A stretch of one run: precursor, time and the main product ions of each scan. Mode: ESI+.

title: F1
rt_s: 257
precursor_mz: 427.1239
mz_values: [104.1093, 105.1170, 325.0501, 328.0468, 342.1362, 346.0570, 369.1136, 379.1002, 386.1486, 427.1290]
intensity_values: [55, 19, 32, 100, 15, 22, 15, 37, 15, 35]

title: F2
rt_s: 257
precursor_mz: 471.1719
mz_values: [86.0975, 104.1108, 151.9598, 168.1866, 176.0815, 328.0519, 340.0727, 363.1250, 411.1497, 429.1559]
intensity_values: [5, 5, 5, 5, 5, 8, 36, 14, 100, 10]

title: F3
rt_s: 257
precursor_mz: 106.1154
mz_values: [44.0504, 45.0579, 46.0396, 47.0376, 58.0682, 59.0695, 60.0837, 61.0846, 62.0894, 106.1149]
intensity_values: [28, 25, 6, 33, 50, 17, 100, 24, 14, 13]

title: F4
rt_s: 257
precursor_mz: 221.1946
mz_values: [60.0827, 104.1107]
intensity_values: [4, 100]

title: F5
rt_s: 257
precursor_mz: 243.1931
mz_values: [60.0816, 104.1092]
intensity_values: [4, 100]

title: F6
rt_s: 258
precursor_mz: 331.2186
mz_values: [60.0848, 98.9774, 104.1107, 112.0085, 116.0059, 153.0235, 155.9984, 170.0543, 214.9682, 230.0792]
intensity_values: [5, 26, 100, 12, 5, 6, 25, 44, 6, 44]

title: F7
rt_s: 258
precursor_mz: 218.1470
mz_values: [85.0314]
intensity_values: [100]

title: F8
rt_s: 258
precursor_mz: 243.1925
mz_values: [60.0816, 85.0314, 104.1092]
intensity_values: [4, 5, 100]

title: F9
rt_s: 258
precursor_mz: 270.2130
mz_values: [104.1107]
intensity_values: [100]

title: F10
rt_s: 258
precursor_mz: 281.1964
mz_values: [104.1092, 150.0307, 198.9863]
intensity_values: [100, 3, 5]

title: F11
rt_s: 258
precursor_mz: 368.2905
mz_values: [104.1092, 268.0191, 286.0445]
intensity_values: [100, 3, 4]

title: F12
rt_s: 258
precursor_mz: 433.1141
mz_values: [104.1107, 137.9223, 244.0254, 268.0261, 286.0421, 301.1612, 302.1571, 320.0272, 342.0501, 433.1183]
intensity_values: [22, 9, 25, 9, 32, 9, 13, 17, 22, 100]

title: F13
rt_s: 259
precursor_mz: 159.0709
mz_values: [54.9863, 56.0166, 71.9543, 85.0366, 98.9788, 115.0588, 116.0513, 117.0618, 130.0753, 132.0866]
intensity_values: [45, 4, 19, 8, 100, 8, 8, 16, 12, 16]

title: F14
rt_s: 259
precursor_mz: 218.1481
mz_values: [60.0827, 85.0315]
intensity_values: [3, 100]

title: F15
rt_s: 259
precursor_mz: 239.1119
mz_values: [60.0816, 85.0315, 91.0583, 98.9774, 136.0816]
intensity_values: [3, 100, 3, 13, 3]

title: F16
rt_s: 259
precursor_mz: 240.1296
mz_values: [67.9952, 73.0324, 91.0570, 98.9761, 99.9825, 136.0734, 137.0819, 165.0645, 179.0872, 196.0868]
intensity_values: [11, 11, 11, 100, 23, 23, 34, 23, 34, 23]

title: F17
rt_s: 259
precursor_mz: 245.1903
mz_values: [60.0816, 98.9774, 102.9681, 104.1107]
intensity_values: [6, 15, 5, 100]

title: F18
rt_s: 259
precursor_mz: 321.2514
mz_values: [104.1107]
intensity_values: [100]

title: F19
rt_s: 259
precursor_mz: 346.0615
mz_values: [98.9886, 104.1107, 154.0824, 174.0508, 198.9785, 214.9559, 215.1084, 286.1753, 305.1498, 329.1115]
intensity_values: [10, 100, 7, 7, 7, 7, 10, 10, 13, 7]

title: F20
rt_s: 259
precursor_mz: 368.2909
mz_values: [104.1093, 286.0422]
intensity_values: [100, 4]

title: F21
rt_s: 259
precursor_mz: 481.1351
mz_values: [59.0371, 104.1121, 252.0687, 256.9743, 323.1346, 328.0542, 338.9849, 386.2975, 399.1249, 417.1440]
intensity_values: [9, 47, 17, 17, 17, 17, 17, 17, 100, 17]

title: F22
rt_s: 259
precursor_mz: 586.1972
mz_values: [83.9850, 103.1307, 178.1706, 182.8076, 188.8633, 198.8595, 210.0494, 399.1417, 455.2211, 545.1348]
intensity_values: [50, 50, 50, 50, 50, 50, 50, 100, 100, 100]

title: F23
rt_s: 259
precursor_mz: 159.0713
mz_values: [44.0318, 54.9863, 71.9543, 85.0328, 93.0620, 98.9774, 105.0708, 115.0572, 117.0648, 130.0673]
intensity_values: [7, 38, 23, 11, 7, 100, 7, 19, 15, 11]

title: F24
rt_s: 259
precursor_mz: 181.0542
mz_values: [54.9874, 71.9531, 98.9788]
intensity_values: [7, 3, 100]

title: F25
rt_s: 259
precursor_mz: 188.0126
mz_values: [54.9863, 56.9672, 71.9555, 91.0597, 98.9802, 118.0690, 143.0812, 144.0815, 146.0654, 146.9227]
intensity_values: [7, 5, 4, 6, 100, 25, 6, 7, 5, 5]

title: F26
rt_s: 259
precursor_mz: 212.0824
mz_values: [82.0667, 114.0044, 126.0407, 166.0717, 167.0802, 168.0900, 170.0360, 171.0418, 197.0562, 212.0830]
intensity_values: [3, 1, 5, 12, 27, 5, 5, 3, 7, 100]

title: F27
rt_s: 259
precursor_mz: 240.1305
mz_values: [85.0146, 98.9788, 137.0868, 165.0717, 166.0754, 167.0820, 168.0918, 170.0287, 197.0562, 212.0810]
intensity_values: [6, 37, 6, 6, 16, 25, 6, 9, 6, 100]

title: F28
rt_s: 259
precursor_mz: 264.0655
mz_values: [56.9683, 67.9813, 81.9955, 98.9774, 102.9724, 147.0146, 176.0459, 186.0291, 190.0258, 204.0436]
intensity_values: [29, 100, 16, 43, 16, 30, 26, 42, 39, 45]

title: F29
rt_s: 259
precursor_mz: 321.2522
mz_values: [104.1107]
intensity_values: [100]

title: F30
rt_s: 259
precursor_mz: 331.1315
mz_values: [98.9774, 104.1093, 112.0085, 156.0037, 170.0544, 230.0771, 243.1131]
intensity_values: [8, 100, 11, 29, 16, 10, 4]

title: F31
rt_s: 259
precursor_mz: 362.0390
mz_values: [98.9802, 104.1107, 147.0845, 170.0544, 182.0047, 190.0084, 201.0475, 214.9580, 270.9792, 302.1620]
intensity_values: [40, 40, 40, 60, 40, 40, 40, 100, 60, 80]

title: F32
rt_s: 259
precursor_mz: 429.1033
mz_values: [85.0315, 204.0396, 214.9662, 218.1470, 242.0056, 286.0422, 313.0513, 325.0600, 328.0568, 385.0610]
intensity_values: [9, 14, 23, 27, 9, 9, 9, 14, 100, 14]

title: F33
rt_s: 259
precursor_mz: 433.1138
mz_values: [214.9642, 218.1532, 244.0299, 286.0422, 301.1588, 302.1620, 328.0466, 332.0525, 342.0580, 433.1154]
intensity_values: [33, 33, 49, 82, 33, 33, 82, 49, 49, 100]

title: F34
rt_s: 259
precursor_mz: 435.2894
mz_values: [60.0816, 85.0302, 159.0712, 218.1470]
intensity_values: [3, 9, 5, 100]

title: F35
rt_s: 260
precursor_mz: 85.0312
mz_values: [40.0276, 42.0414, 44.9984, 46.9403, 48.0687, 48.9663, 51.0643, 57.0350, 82.9372, 85.0274]
intensity_values: [86, 100, 86, 86, 86, 86, 86, 100, 100, 100]

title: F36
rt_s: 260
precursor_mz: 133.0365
mz_values: [41.0396, 42.0432, 43.0543, 44.0504, 44.9805, 61.0110, 69.0713, 70.0747, 86.0986, 87.1030]
intensity_values: [44, 54, 23, 100, 58, 64, 25, 35, 20, 67]

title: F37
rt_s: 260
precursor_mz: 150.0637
mz_values: [56.0512, 61.0132, 74.0253, 87.0283]
intensity_values: [74, 100, 8, 6]

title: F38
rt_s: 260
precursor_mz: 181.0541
mz_values: [54.9873, 98.9787]
intensity_values: [6, 100]

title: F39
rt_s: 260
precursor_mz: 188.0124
mz_values: [54.9873, 56.9650, 71.9506, 72.0877, 79.9832, 81.9992, 98.9773, 118.0689, 143.0776, 146.0617]
intensity_values: [11, 10, 7, 5, 5, 7, 100, 23, 7, 5]

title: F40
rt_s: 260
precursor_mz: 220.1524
mz_values: [57.0361, 60.0826, 61.0846, 85.0300, 86.0334, 87.0361]
intensity_values: [5, 8, 5, 100, 57, 74]

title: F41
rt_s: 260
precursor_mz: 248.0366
mz_values: [56.9661, 81.9979, 85.0313, 87.0375, 93.9984, 98.9773, 102.9551, 103.9285, 142.0021, 188.0103]
intensity_values: [95, 100, 39, 24, 31, 60, 24, 37, 91, 36]

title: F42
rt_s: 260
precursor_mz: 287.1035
mz_values: [56.9661, 82.0017, 98.9801, 103.9271, 104.1077, 112.0128, 119.9238, 142.0038, 156.0018, 188.0142]
intensity_values: [50, 75, 50, 50, 100, 100, 50, 75, 100, 75]

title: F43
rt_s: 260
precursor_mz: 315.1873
mz_values: [60.0826, 104.1091]
intensity_values: [3, 100]

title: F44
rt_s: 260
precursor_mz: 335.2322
mz_values: [60.0815, 67.9835, 85.0287, 104.1091, 147.0230, 159.0692, 176.0419, 186.0288, 204.0393, 218.1467]
intensity_values: [6, 8, 53, 42, 8, 41, 8, 15, 64, 100]

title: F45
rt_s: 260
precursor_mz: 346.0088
mz_values: [98.9885, 102.9708, 115.9891, 146.9292, 213.9780, 214.9618, 215.1081, 218.1529, 286.1820, 346.0066]
intensity_values: [27, 18, 18, 18, 27, 100, 27, 35, 27, 86]

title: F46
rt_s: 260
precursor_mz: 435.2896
mz_values: [85.0313, 159.0692, 218.1467]
intensity_values: [7, 6, 100]

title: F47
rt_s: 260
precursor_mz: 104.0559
mz_values: [44.0513, 45.0362, 58.0681, 59.0748, 60.0837]
intensity_values: [36, 33, 81, 8, 100]

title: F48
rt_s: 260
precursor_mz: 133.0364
mz_values: [41.0387, 42.0423, 44.0504, 44.9815, 58.0660, 58.9949, 60.0837, 61.0121, 72.0042, 87.1030]
intensity_values: [26, 25, 67, 53, 57, 26, 53, 100, 32, 42]

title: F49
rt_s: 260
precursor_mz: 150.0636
mz_values: [56.0512, 61.0121, 74.0253, 87.0270]
intensity_values: [66, 100, 5, 4]

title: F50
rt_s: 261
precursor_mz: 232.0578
mz_values: [56.0512, 61.0121, 74.0253, 82.9986, 85.0287, 87.0283, 102.0587, 104.0561, 111.0066, 112.0277]
intensity_values: [56, 100, 6, 9, 23, 16, 6, 9, 6, 5]

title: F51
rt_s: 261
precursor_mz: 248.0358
mz_values: [56.9650, 81.9979, 93.9997, 98.9759, 102.9537, 103.9271, 112.0069, 118.9501, 142.0004, 188.0122]
intensity_values: [90, 100, 23, 54, 45, 21, 18, 26, 39, 21]

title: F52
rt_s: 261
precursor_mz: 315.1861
mz_values: [104.1091]
intensity_values: [100]

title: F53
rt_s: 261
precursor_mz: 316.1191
mz_values: [70.0665, 86.0999, 98.9787, 104.1091, 105.1110, 112.9951, 183.0012, 201.0094, 215.0319, 257.0438]
intensity_values: [7, 7, 100, 35, 30, 10, 61, 7, 12, 10]

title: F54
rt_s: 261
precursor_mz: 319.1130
mz_values: [56.9639, 82.0017, 86.0973, 102.9551, 109.9917, 112.0113, 142.0038, 170.0523, 188.0122, 206.0255]
intensity_values: [11, 10, 8, 17, 7, 6, 11, 18, 100, 5]

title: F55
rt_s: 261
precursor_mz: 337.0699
mz_values: [56.9661, 81.9979, 83.9771, 102.9537, 112.0083, 118.9485, 142.0021, 144.0189, 188.0122, 206.0174]
intensity_values: [16, 17, 5, 14, 7, 6, 13, 5, 100, 6]

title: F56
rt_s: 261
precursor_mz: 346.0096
mz_values: [56.9661, 82.0017, 98.9871, 109.9932, 118.9501, 142.0055, 154.9364, 188.0103, 206.0255, 214.9597]
intensity_values: [8, 12, 16, 12, 8, 8, 12, 69, 12, 100]

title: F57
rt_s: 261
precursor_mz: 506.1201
mz_values: [67.8804, 98.9885, 104.0589, 341.1562, 349.0509, 357.0414, 375.0931, 488.1582, 504.5359, 506.1155]
intensity_values: [2, 2, 2, 4, 4, 7, 4, 9, 4, 100]

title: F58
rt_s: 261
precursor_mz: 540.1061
mz_values: [43.9544, 88.0829, 101.0235, 133.0881, 174.0469, 375.0741, 415.1824, 506.1155, 506.6121, 540.0991]
intensity_values: [5, 5, 5, 9, 5, 14, 9, 35, 9, 100]

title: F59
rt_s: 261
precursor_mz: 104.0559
mz_values: [44.0523, 45.0362, 58.0682, 59.0749, 60.0838]
intensity_values: [35, 31, 71, 7, 100]

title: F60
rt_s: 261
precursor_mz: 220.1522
mz_values: [57.0351, 58.0671, 60.0827, 85.0302, 86.0322, 87.0350, 104.1107]
intensity_values: [5, 12, 26, 100, 41, 65, 5]

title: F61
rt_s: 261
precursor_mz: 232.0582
mz_values: [56.0513, 61.0111, 82.9988, 85.0315, 87.0350, 104.0576, 111.0068, 112.0293, 126.0439, 139.0287]
intensity_values: [18, 18, 44, 100, 21, 17, 23, 26, 24, 16]

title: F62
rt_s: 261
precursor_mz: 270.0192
mz_values: [56.9661, 81.9980, 93.9985, 102.9553, 103.9258, 104.1107, 112.0085, 118.9549, 142.0023, 188.0106]
intensity_values: [20, 29, 9, 16, 9, 100, 11, 8, 17, 41]

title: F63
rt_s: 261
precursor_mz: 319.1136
mz_values: [56.9651, 81.9980, 102.9553, 104.1107, 112.0070, 118.9533, 142.0023, 144.0208, 170.0525, 188.0106]
intensity_values: [18, 25, 13, 7, 7, 14, 22, 13, 7, 100]

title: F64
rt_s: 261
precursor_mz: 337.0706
mz_values: [56.9661, 81.9980, 102.9567, 109.9963, 112.0085, 142.0023, 144.0174, 188.0106, 206.0238]
intensity_values: [13, 12, 11, 3, 4, 12, 3, 100, 6]

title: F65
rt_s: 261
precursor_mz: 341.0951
mz_values: [56.9651, 81.9993, 85.9905, 102.9567, 103.9258, 104.0548, 167.0221, 188.0106, 192.0031, 214.9621]
intensity_values: [16, 16, 16, 16, 16, 16, 24, 100, 40, 64]

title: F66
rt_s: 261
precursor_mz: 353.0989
mz_values: [56.9651, 67.9825, 81.9967, 142.0057, 147.0112, 176.0441, 186.0368, 188.0087, 204.0416, 353.0961]
intensity_values: [16, 12, 15, 12, 12, 15, 12, 93, 100, 15]

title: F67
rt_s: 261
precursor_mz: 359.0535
mz_values: [98.9802, 147.0112, 170.0580, 181.9611, 188.0125, 209.9985, 256.9721, 257.9778, 301.1491, 359.0523]
intensity_values: [13, 13, 46, 13, 13, 20, 20, 26, 20, 100]

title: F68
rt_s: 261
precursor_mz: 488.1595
mz_values: [42.9254, 170.0507, 270.0223, 323.0816, 337.0754, 339.0754, 346.0071, 348.0701, 357.0631, 488.1558]
intensity_values: [6, 11, 11, 11, 17, 42, 17, 17, 17, 100]

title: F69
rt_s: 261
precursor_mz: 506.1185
mz_values: [66.1000, 172.0376, 349.0829, 356.0547, 357.0684, 375.0937, 393.0276, 488.1651, 488.6652, 506.1194]
intensity_values: [2, 2, 5, 3, 5, 3, 3, 11, 3, 100]

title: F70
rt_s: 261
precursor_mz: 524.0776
mz_values: [89.9886, 100.9629, 109.0697, 359.0602, 375.0692, 393.0443, 494.9859, 506.1194, 522.4399, 524.0794]
intensity_values: [1, 1, 1, 2, 3, 2, 2, 21, 2, 100]

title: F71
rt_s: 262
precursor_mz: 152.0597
mz_values: [46.9760, 56.0513, 61.0100, 63.0075, 74.0242, 89.0233, 102.0603, 106.0512]
intensity_values: [4, 74, 10, 100, 6, 5, 4, 3]

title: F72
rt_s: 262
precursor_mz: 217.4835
mz_values: [60.0827, 85.0315]
intensity_values: [4, 100]

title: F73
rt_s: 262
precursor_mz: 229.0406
mz_values: [56.9651, 71.9555, 79.9820, 81.9993, 85.0327, 86.9602, 93.9958, 103.9287, 115.9862, 142.0023]
intensity_values: [51, 11, 12, 100, 54, 9, 22, 22, 12, 55]

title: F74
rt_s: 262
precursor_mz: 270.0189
mz_values: [56.9672, 81.9980, 100.9389, 102.9567, 103.9258, 104.1107, 112.0085, 118.9487, 142.0057, 188.0106]
intensity_values: [18, 41, 7, 18, 6, 100, 9, 17, 26, 40]

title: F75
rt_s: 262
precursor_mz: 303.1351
mz_values: [56.9693, 81.9980, 104.1093, 142.0023, 154.0789, 172.0357, 188.0125, 213.1322, 243.0627, 257.1298]
intensity_values: [44, 44, 100, 44, 44, 44, 59, 44, 44, 44]

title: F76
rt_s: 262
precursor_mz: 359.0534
mz_values: [86.0935, 98.9761, 165.9848, 170.0562, 209.9924, 227.0855, 256.9811, 257.9778, 273.0630, 301.1564]
intensity_values: [40, 80, 60, 100, 60, 40, 60, 80, 60, 60]

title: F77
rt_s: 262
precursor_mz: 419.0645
mz_values: [57.0712, 71.0855, 85.1027, 104.0648, 149.0254, 150.0617, 270.0246, 288.0184, 359.0469, 401.1095]
intensity_values: [26, 26, 13, 13, 26, 38, 38, 38, 100, 74]

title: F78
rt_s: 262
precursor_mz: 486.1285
mz_values: [188.0106, 292.0489, 320.0423, 321.0916, 328.0466, 337.0702, 346.0960, 355.0318, 419.0780]
intensity_values: [12, 6, 9, 17, 12, 100, 6, 6, 6]

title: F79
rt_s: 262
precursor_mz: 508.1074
mz_values: [167.9114, 172.0523, 188.0145, 273.9578, 321.0991, 337.0599, 343.0698, 346.1064, 359.0549, 490.1482]
intensity_values: [12, 23, 23, 23, 23, 46, 23, 23, 100, 58]

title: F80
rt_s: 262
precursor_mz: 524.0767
mz_values: [160.9395, 172.0450, 261.8158, 291.9696, 359.0549, 375.1018, 393.0220, 506.1163, 508.1164, 524.0762]
intensity_values: [2, 2, 2, 2, 5, 3, 5, 14, 5, 100]

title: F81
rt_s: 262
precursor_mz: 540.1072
mz_values: [120.8538, 209.0932, 222.0312, 248.0374, 271.1204, 284.0609, 506.1100, 524.0762, 524.5815, 540.1031]
intensity_values: [3, 3, 3, 5, 3, 3, 8, 46, 5, 100]

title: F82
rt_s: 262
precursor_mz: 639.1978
mz_values: [57.9943, 87.1189, 140.0746, 474.1729, 490.1358, 508.0974, 512.3099, 535.0590, 540.1260, 579.1108]
intensity_values: [12, 12, 12, 24, 79, 100, 24, 24, 59, 36]

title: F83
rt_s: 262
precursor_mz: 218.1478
mz_values: [60.0827, 85.0315]
intensity_values: [3, 100]

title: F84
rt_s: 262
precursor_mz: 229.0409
mz_values: [56.9662, 60.0816, 81.9980, 85.0302, 103.9258]
intensity_values: [6, 3, 7, 100, 3]

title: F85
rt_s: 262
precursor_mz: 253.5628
mz_values: [56.9683, 61.0144, 71.9578, 81.9955, 86.9589, 103.9229, 104.0533, 112.0100, 118.9503, 188.0106]
intensity_values: [100, 67, 67, 100, 67, 67, 100, 67, 67, 100]

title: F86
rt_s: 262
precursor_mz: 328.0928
mz_values: [56.9651, 82.0006, 86.1027, 104.0533, 140.0746, 150.0600, 154.9418, 188.0087, 196.9477, 214.9601]
intensity_values: [11, 7, 11, 7, 7, 25, 7, 36, 14, 100]

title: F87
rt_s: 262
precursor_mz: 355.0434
mz_values: [113.9879, 161.9896, 165.0049, 188.0183, 190.0084, 200.9778, 204.0376, 206.0036, 214.9580, 252.0419]
intensity_values: [50, 100, 50, 50, 75, 75, 50, 50, 75, 50]

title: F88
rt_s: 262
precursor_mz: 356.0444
mz_values: [79.8979, 84.9278, 98.9774, 162.9964, 192.1083, 204.0356, 214.9642, 237.9995, 256.9676, 356.0441]
intensity_values: [14, 14, 57, 28, 28, 28, 28, 28, 100, 28]

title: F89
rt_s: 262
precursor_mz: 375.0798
mz_values: [180.0250, 181.9611, 189.0101, 200.0425, 210.0250, 222.0207, 243.9662, 256.9653, 274.0230, 375.0773]
intensity_values: [25, 25, 25, 25, 25, 25, 25, 62, 25, 100]

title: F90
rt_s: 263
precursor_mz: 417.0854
mz_values: [50.9610, 56.9651, 268.0284, 286.0374, 304.0093, 357.1109, 360.0089, 371.0762, 399.0687, 417.0866]
intensity_values: [4, 4, 8, 11, 8, 8, 8, 8, 8, 100]

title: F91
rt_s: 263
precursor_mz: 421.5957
mz_values: [203.8510, 250.0001, 262.9700, 304.0019, 341.0762, 347.0614, 356.0441, 360.0436, 362.0276, 417.0952]
intensity_values: [20, 20, 20, 20, 20, 100, 80, 40, 60, 80]

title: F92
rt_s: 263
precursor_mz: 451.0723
mz_values: [132.0995, 261.9864, 293.1860, 319.1630, 320.1228, 328.0491, 347.0614, 356.0335, 362.0437, 433.0979]
intensity_values: [25, 50, 50, 50, 50, 50, 100, 50, 50, 50]

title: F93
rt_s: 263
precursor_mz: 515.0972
mz_values: [41.9795, 96.9439, 98.8782, 122.1039, 138.1799, 256.9721, 325.9830, 451.0746, 470.9315, 474.0352]
intensity_values: [33, 33, 33, 33, 33, 67, 67, 100, 67, 67]

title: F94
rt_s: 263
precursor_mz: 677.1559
mz_values: [134.0889, 176.0720, 184.0734, 194.0259, 237.1504, 249.1320, 391.1881, 515.5819, 647.0730, 677.1583]
intensity_values: [6, 6, 6, 6, 11, 6, 6, 11, 11, 100]

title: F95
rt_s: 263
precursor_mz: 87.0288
mz_values: [41.0405, 42.0341, 43.0304, 44.0505, 44.9834, 46.9971, 57.0521, 58.0618, 70.9966, 72.0055]
intensity_values: [67, 67, 33, 29, 100, 29, 100, 33, 100, 100]

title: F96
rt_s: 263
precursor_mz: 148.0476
mz_values: [44.9806, 46.9952, 56.0492, 74.0072, 88.0237, 102.0049, 120.0179]
intensity_values: [16, 20, 4, 100, 22, 6, 4]

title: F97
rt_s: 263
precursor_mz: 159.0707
mz_values: [54.9863, 57.9376, 71.9531, 74.0084, 88.0250, 98.9788, 115.0557, 117.0587, 130.0705, 132.0850]
intensity_values: [47, 7, 19, 11, 7, 100, 18, 14, 11, 18]

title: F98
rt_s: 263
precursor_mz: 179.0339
mz_values: [43.0175, 56.9672, 61.0111, 71.9519, 84.9589, 95.0615, 96.0603, 98.9761, 120.0626, 137.0852]
intensity_values: [33, 67, 67, 33, 33, 33, 33, 100, 33, 33]

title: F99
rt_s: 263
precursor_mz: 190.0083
mz_values: [43.0184, 44.0505, 56.9704, 58.0693, 60.0347, 73.0768, 83.9760, 86.1013, 87.1018, 105.9253]
intensity_values: [25, 25, 25, 50, 25, 25, 25, 100, 25, 50]

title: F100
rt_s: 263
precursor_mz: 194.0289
mz_values: [41.0036, 44.9231, 52.0452, 56.9640, 58.0339, 59.0339, 64.0368, 66.0349, 70.0642, 98.0596]
intensity_values: [86, 86, 86, 86, 86, 86, 86, 86, 86, 100]

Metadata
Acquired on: ABI Sciex 6600 TripleTOF
Run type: pooled QC
This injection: chromatography: Reversed phase; ACQUITY UPLC BEH Amide (100 x 2.1mm,1.7um); sample source: MCF-7 cell; material: Breast cancer cells; treatment: quality control
Project: Untargeted metabolomic profile in control and YEATS4 knockdown MCF-7 cells
